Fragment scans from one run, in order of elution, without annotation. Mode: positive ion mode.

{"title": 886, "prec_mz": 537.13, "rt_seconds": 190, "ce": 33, "moz": [281.09, 298.81, 301.38, 343.13, 357.25, 375.18, 503.10, 504.08, 505.23, 519.23, 520.13], "int": [7, 3, 3, 35, 22, 46, 5, 3, 5, 100, 4]}

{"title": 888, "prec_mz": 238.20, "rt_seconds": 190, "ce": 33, "moz": [95.82, 97.01, 107.97, 109.97, 111.02, 175.24, 192.07, 202.19, 203.17, 220.14, 221.19], "int": [35, 3, 4, 39, 3, 2, 7, 7, 4, 100, 18]}

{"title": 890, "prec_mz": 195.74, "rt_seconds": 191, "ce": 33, "moz": [163.16, 163.99, 177.01, 178.06, 179.02, 181.25, 181.91], "int": [24, 100, 6, 7, 3, 2, 6]}

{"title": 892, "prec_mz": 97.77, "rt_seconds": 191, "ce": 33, "moz": [54.95, 68.96, 97.92], "int": [2, 2, 100]}

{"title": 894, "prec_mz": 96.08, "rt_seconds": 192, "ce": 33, "moz": [67.96, 95.84], "int": [1, 100]}

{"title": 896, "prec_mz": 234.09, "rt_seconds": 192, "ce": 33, "moz": [217.18], "int": [100]}

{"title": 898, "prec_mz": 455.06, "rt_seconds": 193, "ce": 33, "moz": [239.12], "int": [100]}

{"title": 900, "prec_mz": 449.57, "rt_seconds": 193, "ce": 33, "moz": [287.28, 301.20, 367.74, 368.97, 388.71, 402.99, 417.33, 418.27, 420.01, 430.28, 431.17, 432.18, 433.27, 440.16], "int": [38, 52, 71, 61, 38, 39, 38, 64, 69, 89, 100, 86, 57, 80]}

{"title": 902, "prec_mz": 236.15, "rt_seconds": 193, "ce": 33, "moz": [217.25, 218.13, 219.15], "int": [4, 100, 32]}

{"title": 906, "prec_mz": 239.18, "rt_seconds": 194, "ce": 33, "moz": [90.83, 109.87, 177.12, 193.24, 196.31, 197.16, 203.25, 206.01, 207.15, 210.34, 211.19, 220.19, 221.16, 222.07], "int": [13, 28, 14, 19, 14, 18, 17, 23, 24, 28, 23, 99, 100, 23]}

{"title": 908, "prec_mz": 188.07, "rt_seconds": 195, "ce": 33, "moz": [170.10], "int": [100]}

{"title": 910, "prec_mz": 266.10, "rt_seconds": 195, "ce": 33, "moz": [231.03], "int": [100]}

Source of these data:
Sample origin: Nicotiana tabacum
Strain: White Burley
Method: LC-MS positive ion mode, Thermo LTQ
Material: leaf
Dataset: M-CMV infected Nicotiana tabacum
